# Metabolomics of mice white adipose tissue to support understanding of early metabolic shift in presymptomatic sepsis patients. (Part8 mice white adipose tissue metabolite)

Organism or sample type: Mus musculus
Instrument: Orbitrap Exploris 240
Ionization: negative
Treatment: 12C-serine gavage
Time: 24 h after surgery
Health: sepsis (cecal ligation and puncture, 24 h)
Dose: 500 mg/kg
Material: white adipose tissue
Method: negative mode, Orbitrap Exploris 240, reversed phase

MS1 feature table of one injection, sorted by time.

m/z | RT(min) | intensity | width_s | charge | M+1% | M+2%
165.844 | 0.98 | 6.8e4 | 40 | - | - | -
265.890 | 0.98 | 6.2e4 | 28 | - | - | -
203.844 | 0.98 | 3.5e4 | 34 | - | - | -
203.890 | 0.98 | 2.9e4 | 20 | - | - | -
295.882 | 0.98 | 2.8e4 | 24 | - | - | -
181.907 | 0.98 | 2.6e4 | 46 | - | - | -
102.934 | 0.99 | 7.6e4 | 9 | - | - | -
246.965 | 0.99 | 4.7e4 | 24 | - | - | -
220.909 | 1.01 | 8.6e4 | 32 | - | - | -
151.897 | 1.01 | 5.2e4 | 42 | - | - | -
342.824 | 1.01 | 3.6e4 | 4 | - | - | -
482.812 | 1.01 | 3.5e4 | 4 | - | - | -
133.907 | 1.02 | 1.2e5 | 6 | - | - | -
418.894 | 1.02 | 1.2e5 | 2 | - | - | -
248.904 | 1.02 | 1.1e5 | 38 | - | - | -
365.884 | 1.02 | 9.9e4 | 4 | - | - | -
272.959 | 1.02 | 6.8e4 | 3 | - | - | -
580.803 | 1.02 | 6.5e4 | 3 | - | - | -
114.989 | 1.02 | 6.5e4 | 4 | - | - | -
157.863 | 1.02 | 5.9e4 | 15 | - | - | -
452.845 | 1.02 | 5.1e4 | 3 | - | - | -
328.894 | 1.02 | 5.1e4 | 4 | - | - | -
308.906 | 1.02 | 4.9e4 | 3 | - | - | -
118.966 | 1.02 | 4.5e4 | 2 | - | - | -
421.841 | 1.02 | 4.4e4 | 4 | - | - | -
582.801 | 1.02 | 4.0e4 | 3 | - | - | -
138.869 | 1.02 | 4.0e4 | 3 | - | - | -
291.884 | 1.02 | 3.9e4 | 4 | - | - | -
276.897 | 1.02 | 3.8e4 | 4 | - | - | -
159.860 | 1.02 | 3.5e4 | 30 | - | - | -
332.796 | 1.02 | 3.4e4 | 4 | - | - | -
149.937 | 1.02 | 3.2e4 | 3 | - | - | -
551.799 | 1.02 | 2.9e4 | 3 | - | - | -
275.906 | 1.02 | 2.6e4 | 6 | - | - | -
136.872 | 1.03 | 1.0e5 | 4 | - | - | -
134.875 | 1.03 | 8.7e4 | 4 | - | - | -
294.879 | 1.03 | 6.7e4 | 4 | - | - | -
310.857 | 1.03 | 6.1e4 | 4 | - | - | -
180.862 | 1.03 | 5.3e4 | 4 | - | - | -
178.865 | 1.03 | 3.6e4 | 3 | - | - | -
468.818 | 1.03 | 3.6e4 | 4 | - | - | -
334.825 | 1.03 | 2.8e4 | 3 | - | - | -
132.981 | 1.03 | 2.8e4 | 4 | - | - | -
126.881 | 1.04 | 1.2e5 | 5 | - | - | -
168.836 | 1.04 | 1.1e5 | 4 | - | - | -
172.830 | 1.04 | 1.0e5 | 4 | - | - | -
257.914 | 1.04 | 9.8e4 | 63 | - | - | -
231.871 | 1.04 | 9.7e4 | 61 | - | - | -
466.816 | 1.04 | 8.0e4 | 4 | - | - | -
437.814 | 1.04 | 4.1e4 | 5 | - | - | -
92.920 | 1.04 | 3.6e4 | 7 | - | - | -
123.911 | 1.07 | 4.1e4 | 4 | - | - | -
248.887 | 1.07 | 3.1e4 | 11 | - | - | -
242.943 | 1.08 | 1.2e5 | 3 | - | - | -
192.929 | 1.08 | 7.4e4 | 3 | - | - | -
100.905 | 1.08 | 6.6e4 | 3 | - | - | -
194.924 | 1.08 | 3.0e4 | 4 | - | - | -
632.820 | 1.09 | 3.6e4 | 4 | - | - | -
157.863 | 1.13 | 1.3e5 | 3 | - | - | -
203.074 | 1.14 | 1.1e5 | 5 | - | - | -
199.820 | 1.15 | 1.0e5 | 7 | - | - | -
168.043 | 1.16 | 1.1e5 | 2 | - | - | -
300.049 | 1.17 | 1.2e5 | 3 | - | - | -
96.960 | 1.17 | 1.2e5 | 8 | - | - | -
273.827 | 1.19 | 1.3e5 | 4 | - | - | -
230.843 | 1.19 | 8.3e4 | 12 | - | - | -
226.824 | 1.19 | 7.3e4 | 3 | - | - | -
104.929 | 1.19 | 4.6e4 | 6 | - | - | -
277.821 | 1.19 | 4.2e4 | 4 | - | - | -
210.834 | 1.19 | 3.9e4 | 3 | - | - | -
232.859 | 1.20 | 8.8e4 | 3 | - | - | -
167.841 | 1.20 | 7.8e4 | 4 | - | - | -
159.860 | 1.20 | 6.9e4 | 3 | - | - | -
118.051 | 1.20 | 5.5e4 | 3 | - | - | -
162.850 | 1.20 | 4.8e4 | 3 | - | - | -
176.837 | 1.20 | 3.8e4 | 3 | - | - | -
191.867 | 1.20 | 3.6e4 | 22 | - | - | -
200.851 | 1.20 | 2.8e4 | 10 | - | - | -
185.866 | 1.22 | 6.0e4 | 3 | - | - | -
223.840 | 1.22 | 5.4e4 | 12 | - | - | -
145.941 | 1.22 | 5.2e4 | 91 | - | - | -
258.819 | 1.22 | 3.6e4 | 3 | - | - | -
242.888 | 1.22 | 3.6e4 | 3 | - | - | -
220.845 | 1.22 | 3.3e4 | 2 | - | - | -
278.828 | 1.22 | 3.0e4 | 3 | - | - | -
316.870 | 1.22 | 2.9e4 | 5 | - | - | -
159.879 | 1.22 | 2.8e4 | 3 | - | - | -
263.853 | 1.23 | 1.2e5 | 3 | - | - | -
313.950 | 1.23 | 1.1e5 | 3 | - | - | -
168.836 | 1.23 | 9.7e4 | 19 | - | - | -
185.845 | 1.23 | 9.5e4 | 8 | - | - | -
265.851 | 1.23 | 9.4e4 | 19 | - | - | -
242.080 | 1.23 | 8.7e4 | 3 | - | - | -
301.926 | 1.23 | 7.5e4 | 3 | - | - | -
222.852 | 1.23 | 7.4e4 | 3 | - | - | -
222.985 | 1.23 | 6.0e4 | 3 | - | - | -
251.002 | 1.23 | 4.2e4 | 3 | - | - | -
217.030 | 1.23 | 3.9e4 | 3 | - | - | -
128.035 | 1.23 | 3.5e4 | 5 | - | - | -
174.829 | 1.23 | 3.5e4 | 16 | - | - | -
228.886 | 1.24 | 1.2e5 | 3 | - | - | -
215.033 | 1.24 | 1.0e5 | 3 | - | - | -
230.883 | 1.24 | 1.0e5 | 3 | - | - | -
279.797 | 1.24 | 9.9e4 | 3 | - | - | -
105.017 | 1.24 | 8.2e4 | 3 | - | - | -
220.855 | 1.24 | 7.7e4 | 3 | - | - | -
195.904 | 1.24 | 7.1e4 | 4 | - | - | -
256.772 | 1.24 | 6.8e4 | 3 | - | - | -
176.979 | 1.24 | 4.9e4 | 5 | - | - | -
233.877 | 1.24 | 4.7e4 | 3 | - | - | -
269.941 | 1.24 | 4.6e4 | 3 | - | - | -
315.947 | 1.24 | 4.2e4 | 5 | - | - | -
161.045 | 1.24 | 3.7e4 | 8 | - | - | -
223.900 | 1.24 | 3.6e4 | 3 | - | - | -
323.979 | 1.24 | 3.5e4 | 4 | - | - | -
183.880 | 1.24 | 3.2e4 | 3 | - | - | -
245.971 | 1.24 | 2.9e4 | 3 | - | - | -
101.024 | 1.24 | 2.7e4 | 5 | - | - | -
389.711 | 1.25 | 8.5e4 | 3 | - | - | -
433.830 | 1.25 | 8.2e4 | 3 | - | - | -
264.767 | 1.25 | 7.7e4 | 4 | - | - | -
301.770 | 1.25 | 6.6e4 | 3 | - | - | -
285.751 | 1.25 | 6.4e4 | 3 | - | - | -
293.738 | 1.25 | 6.0e4 | 3 | - | - | -
588.691 | 1.25 | 5.9e4 | 2 | - | - | -
347.758 | 1.25 | 5.8e4 | 3 | - | - | -
354.704 | 1.25 | 5.2e4 | 3 | - | - | -
313.788 | 1.25 | 4.4e4 | 2 | - | - | -
277.973 | 1.25 | 3.3e4 | 4 | - | - | -
266.764 | 1.25 | 2.8e4 | 4 | - | - | -
260.772 | 1.26 | 9.1e4 | 5 | - | - | -
279.809 | 1.26 | 8.8e4 | 4 | - | - | -
271.777 | 1.26 | 5.7e4 | 3 | - | - | -
269.781 | 1.26 | 5.5e4 | 4 | - | - | -
174.865 | 1.26 | 5.1e4 | 7 | - | - | -
349.754 | 1.26 | 4.1e4 | 3 | - | - | -
168.876 | 1.26 | 3.3e4 | 4 | - | - | -
281.806 | 1.26 | 2.9e4 | 3 | - | - | -
249.808 | 1.27 | 1.2e5 | 5 | - | - | -
171.879 | 1.27 | 6.5e4 | 13 | - | - | -
309.801 | 1.27 | 5.2e4 | 4 | - | - | -
173.876 | 1.27 | 4.5e4 | 12 | - | - | -
264.803 | 1.27 | 4.4e4 | 4 | - | - | -
182.897 | 1.28 | 8.5e4 | 8 | - | - | -
308.099 | 1.28 | 3.4e4 | 3 | - | - | -
145.881 | 1.30 | 8.2e4 | 12 | - | - | -
316.801 | 1.30 | 3.8e4 | 16 | - | - | -
142.946 | 1.30 | 2.6e4 | 11 | - | - | -
217.851 | 1.31 | 3.0e4 | 10 | - | - | -
267.848 | 1.32 | 5.9e4 | 21 | - | - | -
160.893 | 1.32 | 3.4e4 | 7 | - | - | -
275.907 | 1.33 | 1.1e5 | 4 | - | - | -
238.875 | 1.33 | 8.4e4 | 7 | - | - | -
102.934 | 1.33 | 7.8e4 | 30 | - | - | -
237.934 | 1.33 | 6.6e4 | 3 | - | - | -
265.890 | 1.33 | 5.7e4 | 6 | - | - | -
232.764 | 1.33 | 5.5e4 | 5 | - | - | -
285.853 | 1.33 | 4.1e4 | 8 | - | - | -
240.872 | 1.33 | 3.2e4 | 5 | - | - | -
220.909 | 1.33 | 2.7e4 | 5 | - | - | -
143.884 | 1.34 | 1.2e5 | 12 | - | - | -
283.856 | 1.34 | 7.1e4 | 6 | - | - | -
148.879 | 1.34 | 6.3e4 | 8 | - | - | -
216.871 | 1.34 | 4.2e4 | 4 | - | - | -
309.887 | 1.34 | 4.1e4 | 3 | - | - | -
311.884 | 1.34 | 3.5e4 | 4 | - | - | -
218.867 | 1.34 | 3.2e4 | 11 | - | - | -
230.766 | 1.34 | 3.0e4 | 13 | - | - | -
283.939 | 1.34 | 2.6e4 | 3 | - | - | -
185.022 | 1.35 | 8.7e4 | 3 | - | - | -
133.907 | 1.35 | 8.1e4 | 8 | - | - | -
213.910 | 1.37 | 9.8e4 | 2 | - | - | -
238.911 | 1.37 | 6.7e4 | 3 | - | - | -
119.908 | 1.37 | 4.0e4 | 3 | - | - | -
157.881 | 1.37 | 3.4e4 | 3 | - | - | -
225.934 | 1.38 | 1.1e5 | 3 | - | - | -
157.037 | 1.38 | 9.7e4 | 3 | - | - | -
235.962 | 1.38 | 4.9e4 | 3 | - | - | -
346.865 | 1.38 | 3.6e4 | 73 | - | - | -
227.931 | 1.38 | 3.4e4 | 3 | - | - | -
293.921 | 1.38 | 2.6e4 | 3 | - | - | -
189.957 | 1.39 | 1.3e5 | 3 | - | - | -
339.838 | 1.39 | 1.1e5 | 3 | - | - | -
349.868 | 1.39 | 7.8e4 | 5 | - | - | -
153.900 | 1.39 | 6.0e4 | 5 | - | - | -
138.860 | 1.39 | 5.8e4 | 8 | - | - | -
240.855 | 1.39 | 5.3e4 | 5 | - | - | -
130.875 | 1.39 | 5.1e4 | 3 | - | - | -
193.877 | 1.39 | 5.1e4 | 5 | - | - | -
335.888 | 1.39 | 3.6e4 | 3 | - | - | -
298.835 | 1.39 | 2.6e4 | 5 | - | - | -
183.848 | 1.40 | 1.2e5 | 6 | - | - | -
189.858 | 1.40 | 1.1e5 | 4 | - | - | -
138.907 | 1.40 | 1.0e5 | 4 | - | - | -
92.920 | 1.40 | 8.3e4 | 4 | - | - | -
238.858 | 1.40 | 7.8e4 | 5 | - | - | -
159.869 | 1.40 | 7.6e4 | 10 | - | - | -
185.845 | 1.40 | 7.1e4 | 6 | - | - | -
315.085 | 1.40 | 7.0e4 | 3 | - | - | -
248.887 | 1.40 | 5.4e4 | 5 | - | - | -
360.082 | 1.40 | 5.1e4 | 3 | - | - | -
210.884 | 1.40 | 5.0e4 | 14 | - | - | -
246.955 | 1.40 | 4.7e4 | 3 | - | - | -
149.887 | 1.40 | 4.1e4 | 5 | - | - | -
212.882 | 1.40 | 4.0e4 | 10 | - | - | -
206.103 | 1.40 | 3.9e4 | 3 | - | - | -
297.042 | 1.40 | 3.7e4 | 3 | - | - | -
341.836 | 1.40 | 3.6e4 | 5 | - | - | -
150.983 | 1.40 | 3.2e4 | 13 | - | - | -
207.919 | 1.40 | 3.2e4 | 5 | - | - | -
143.952 | 1.40 | 3.2e4 | 5 | - | - | -
185.947 | 1.40 | 3.1e4 | 5 | - | - | -
461.015 | 1.40 | 3.1e4 | 3 | - | - | -
163.929 | 1.40 | 3.0e4 | 5 | - | - | -
94.917 | 1.40 | 2.6e4 | 3 | - | - | -
256.955 | 1.41 | 1.1e5 | 9 | - | - | -
197.890 | 1.41 | 6.4e4 | 7 | - | - | -
98.907 | 1.41 | 5.3e4 | 10 | - | - | -
210.950 | 1.41 | 4.3e4 | 10 | - | - | -
228.960 | 1.41 | 3.7e4 | 9 | - | - | -
258.916 | 1.41 | 3.5e4 | 8 | - | - | -
172.830 | 1.42 | 8.7e4 | 16 | - | - | -
234.761 | 1.42 | 4.4e4 | 7 | - | - | -
237.924 | 1.42 | 3.5e4 | 3 | - | - | -
336.836 | 1.42 | 2.9e4 | 21 | - | - | -
255.840 | 1.43 | 2.8e4 | 3 | - | - | -
253.843 | 1.43 | 2.8e4 | 3 | - | - | -
334.838 | 1.44 | 7.0e4 | 17 | - | - | -
343.995 | 1.44 | 6.7e4 | 26 | - | - | -
344.948 | 1.48 | 4.8e4 | 3 | - | - | -
354.976 | 1.48 | 2.9e4 | 3 | - | - | -
148.879 | 1.54 | 1.1e5 | 39 | - | - | -
287.926 | 1.54 | 7.3e4 | 4 | - | - | -
240.872 | 1.54 | 6.7e4 | 21 | - | - | -
119.908 | 1.54 | 6.5e4 | 3 | - | - | -
289.923 | 1.54 | 5.3e4 | 4 | - | - | -
297.955 | 1.54 | 5.2e4 | 4 | - | - | -
293.885 | 1.55 | 1.2e5 | 19 | - | - | -
154.947 | 1.55 | 1.2e5 | 9 | - | - | -
160.893 | 1.55 | 1.2e5 | 4 | - | - | -
352.853 | 1.55 | 1.1e5 | 4 | 1 | 19 | -
252.916 | 1.55 | 1.1e5 | 3 | - | - | -
303.913 | 1.55 | 1.1e5 | 17 | - | - | -
159.894 | 1.55 | 1.1e5 | 4 | - | - | -
156.895 | 1.55 | 9.2e4 | 4 | - | - | -
463.794 | 1.55 | 8.3e4 | 21 | - | - | -
315.864 | 1.55 | 7.7e4 | 30 | - | - | -
164.895 | 1.55 | 7.6e4 | 4 | - | - | -
136.902 | 1.55 | 7.4e4 | 4 | - | - | -
161.894 | 1.55 | 7.2e4 | 4 | - | - | -
498.785 | 1.55 | 6.5e4 | 31 | - | - | -
190.888 | 1.55 | 6.4e4 | 3 | - | - | -
158.893 | 1.55 | 5.3e4 | 4 | - | - | -
187.889 | 1.55 | 4.7e4 | 3 | - | - | -
295.882 | 1.55 | 4.7e4 | 7 | - | - | -
188.888 | 1.55 | 4.2e4 | 4 | - | - | -
181.907 | 1.55 | 3.9e4 | 3 | - | - | -
88.933 | 1.55 | 3.7e4 | 3 | - | - | -
191.936 | 1.55 | 3.4e4 | 3 | - | - | -
342.825 | 1.55 | 3.4e4 | 4 | - | - | -
93.909 | 1.55 | 3.4e4 | 4 | - | - | -
244.885 | 1.55 | 3.4e4 | 5 | - | - | -
189.889 | 1.55 | 3.3e4 | 4 | - | - | -
192.890 | 1.55 | 3.2e4 | 5 | - | - | -
186.888 | 1.55 | 3.1e4 | 5 | - | - | -
168.946 | 1.55 | 2.9e4 | 4 | - | - | -
469.781 | 1.55 | 2.8e4 | 4 | - | - | -
172.938 | 1.55 | 2.6e4 | 4 | - | - | -
344.866 | 1.56 | 1.2e5 | 23 | - | - | -
335.942 | 1.56 | 9.2e4 | 3 | - | - | -
196.941 | 1.56 | 7.1e4 | 25 | - | - | -
197.940 | 1.56 | 6.5e4 | 31 | - | - | -
435.867 | 1.56 | 4.6e4 | 3 | - | - | -
199.936 | 1.56 | 4.1e4 | 9 | - | - | -
191.020 | 1.56 | 3.8e4 | 3 | - | - | -
112.988 | 1.56 | 3.7e4 | 6 | - | - | -
184.890 | 1.56 | 3.6e4 | 4 | - | - | -
87.009 | 1.56 | 3.5e4 | 16 | - | - | -
215.926 | 1.56 | 2.7e4 | 12 | - | - | -
173.009 | 1.57 | 8.9e4 | 3 | - | - | -
228.993 | 1.57 | 7.0e4 | 3 | - | - | -
99.009 | 1.57 | 6.6e4 | 5 | - | - | -
281.905 | 1.57 | 5.0e4 | 3 | - | - | -
254.015 | 1.57 | 4.8e4 | 3 | - | - | -
327.910 | 1.57 | 4.6e4 | 4 | - | - | -
319.878 | 1.57 | 3.2e4 | 3 | - | - | -
287.002 | 1.57 | 2.9e4 | 4 | - | - | -
111.009 | 1.57 | 2.6e4 | 3 | - | - | -
188.913 | 1.57 | 2.6e4 | 5 | - | - | -
246.965 | 1.58 | 3.8e4 | 44 | - | - | -
166.018 | 1.60 | 8.4e4 | 4 | - | - | -
133.014 | 1.61 | 6.3e4 | 4 | - | - | -
265.890 | 1.68 | 8.3e4 | 37 | - | - | -
102.934 | 1.68 | 7.0e4 | 6 | - | - | -
173.876 | 1.68 | 3.8e4 | 25 | - | - | -
144.923 | 1.69 | 1.3e5 | 8 | 1 | 10 | -
119.908 | 1.69 | 1.2e5 | 3 | - | - | -
173.926 | 1.69 | 1.1e5 | 9 | - | - | -
85.947 | 1.69 | 7.6e4 | 9 | - | - | -
134.895 | 1.69 | 5.2e4 | 4 | - | - | -
285.853 | 1.69 | 5.2e4 | 15 | - | - | -
115.921 | 1.69 | 5.0e4 | 2 | - | - | -
216.871 | 1.69 | 4.6e4 | 26 | - | - | -
163.897 | 1.69 | 4.5e4 | 5 | - | - | -
211.831 | 1.69 | 3.5e4 | 26 | - | - | -
99.926 | 1.69 | 3.4e4 | 4 | - | - | -
101.934 | 1.69 | 3.3e4 | 7 | - | - | -
121.905 | 1.69 | 2.8e4 | 5 | - | - | -
218.868 | 1.74 | 2.8e4 | 34 | - | - | -
133.907 | 1.78 | 1.0e5 | 17 | - | - | -
150.876 | 1.78 | 3.9e4 | 38 | - | - | -
656.715 | 1.80 | 7.8e4 | 36 | - | - | -
611.718 | 1.80 | 3.8e4 | 24 | - | - | -
254.982 | 1.82 | 1.0e5 | 3 | - | - | -
453.786 | 1.82 | 7.2e4 | 37 | - | - | -
416.797 | 1.82 | 3.2e4 | 17 | - | - | -
322.045 | 1.82 | 3.1e4 | 3 | - | - | -
183.848 | 1.83 | 5.3e4 | 15 | - | - | -
189.858 | 1.83 | 4.2e4 | 11 | - | - | -
102.934 | 1.84 | 6.5e4 | 11 | - | - | -
484.789 | 1.84 | 3.3e4 | 30 | 1 | 25 | -
461.795 | 1.85 | 6.1e4 | 32 | - | - | -
153.900 | 1.85 | 3.4e4 | 11 | - | - | -
482.791 | 1.86 | 4.2e4 | 16 | - | - | -
231.871 | 1.87 | 8.6e4 | 164 | - | - | -
221.947 | 1.88 | 5.1e4 | 50 | - | - | -
323.029 | 1.88 | 4.6e4 | 3 | - | - | -
455.787 | 1.88 | 3.6e4 | 39 | - | - | -
657.716 | 1.88 | 2.6e4 | 31 | - | - | -
326.830 | 1.91 | 8.1e4 | 12 | 1 | 15 | -
185.845 | 1.91 | 3.6e4 | 14 | - | - | -
238.858 | 1.92 | 3.2e4 | 12 | - | - | -
187.861 | 1.93 | 7.5e4 | 12 | - | - | -
133.907 | 1.94 | 8.7e4 | 7 | - | - | -
230.843 | 1.95 | 7.3e4 | 14 | - | - | -
317.937 | 1.97 | 3.9e4 | 4 | - | - | -
167.928 | 1.98 | 2.7e4 | 15 | - | - | -
283.856 | 1.99 | 8.2e4 | 11 | - | - | -
216.870 | 1.99 | 4.2e4 | 40 | - | - | -
102.934 | 2.03 | 7.1e4 | 13 | - | - | -
211.918 | 2.04 | 4.0e4 | 26 | - | - | -
255.861 | 2.04 | 2.9e4 | 10 | - | - | -
218.868 | 2.04 | 2.6e4 | 10 | - | - | -
228.846 | 2.05 | 8.9e4 | 41 | - | - | -
257.857 | 2.05 | 3.6e4 | 12 | - | - | -
267.887 | 2.05 | 3.2e4 | 8 | - | - | -
212.877 | 2.05 | 3.1e4 | 6 | - | - | -
232.859 | 2.05 | 2.8e4 | 11 | - | - | -
119.907 | 2.07 | 1.2e5 | 4 | - | - | -
85.946 | 2.07 | 9.6e4 | 4 | - | - | -
101.934 | 2.07 | 6.8e4 | 3 | - | - | -
99.926 | 2.07 | 5.3e4 | 5 | - | - | -
163.897 | 2.07 | 5.2e4 | 3 | - | - | -
134.895 | 2.07 | 4.8e4 | 3 | - | - | -
115.921 | 2.07 | 4.7e4 | 4 | - | - | -
121.905 | 2.07 | 3.5e4 | 6 | - | - | -
147.947 | 2.07 | 2.8e4 | 6 | - | - | -
98.939 | 2.07 | 2.6e4 | 4 | - | - | -
178.920 | 2.09 | 3.7e4 | 4 | - | - | -
350.875 | 2.09 | 3.2e4 | 6 | - | - | -
189.957 | 2.09 | 3.2e4 | 5 | - | - | -
231.968 | 2.10 | 1.2e5 | 3 | - | - | -
223.918 | 2.10 | 1.2e5 | 4 | - | - | -
201.957 | 2.10 | 1.2e5 | 3 | - | - | -
233.947 | 2.10 | 9.5e4 | 4 | - | - | -
262.910 | 2.10 | 8.5e4 | 4 | - | - | -
173.962 | 2.10 | 8.0e4 | 3 | - | - | -
379.877 | 2.10 | 6.7e4 | 5 | - | - | -
157.968 | 2.10 | 6.1e4 | 4 | - | - | -
187.042 | 2.10 | 6.0e4 | 3 | - | - | -
260.909 | 2.10 | 5.4e4 | 4 | - | - | -
259.910 | 2.10 | 5.4e4 | 4 | - | - | -
256.911 | 2.10 | 5.3e4 | 4 | - | - | -
169.899 | 2.10 | 5.1e4 | 4 | - | - | -
334.880 | 2.10 | 5.0e4 | 5 | - | - | -
422.896 | 2.10 | 4.4e4 | 3 | - | - | -
346.880 | 2.10 | 4.2e4 | 3 | - | - | -
261.910 | 2.10 | 3.9e4 | 4 | - | - | -
264.912 | 2.10 | 3.8e4 | 3 | - | - | -
188.949 | 2.10 | 3.7e4 | 4 | - | - | -
225.915 | 2.10 | 3.5e4 | 6 | - | - | -
227.937 | 2.10 | 3.3e4 | 3 | - | - | -
381.877 | 2.10 | 3.3e4 | 5 | - | - | -
172.947 | 2.10 | 3.3e4 | 4 | - | - | -
537.809 | 2.10 | 2.9e4 | 4 | - | - | -
258.909 | 2.10 | 2.7e4 | 3 | - | - | -
412.867 | 2.10 | 2.6e4 | 3 | - | - | -
369.848 | 2.12 | 4.6e4 | 5 | - | - | -
179.928 | 2.12 | 3.7e4 | 6 | - | - | -
339.838 | 2.18 | 2.9e4 | 13 | - | - | -
102.933 | 2.23 | 7.3e4 | 3 | - | - | -
171.879 | 2.25 | 5.3e4 | 113 | - | - | -
102.933 | 2.28 | 7.3e4 | 3 | - | - | -
216.872 | 2.30 | 4.1e4 | 9 | - | - | -
151.897 | 2.31 | 3.5e4 | 115 | - | - | -
119.908 | 2.37 | 1.1e5 | 3 | - | - | -
101.934 | 2.37 | 4.1e4 | 10 | - | - | -
134.895 | 2.37 | 4.1e4 | 9 | - | - | -
130.936 | 2.37 | 3.3e4 | 15 | - | - | -
461.795 | 2.39 | 4.1e4 | 112 | - | - | -
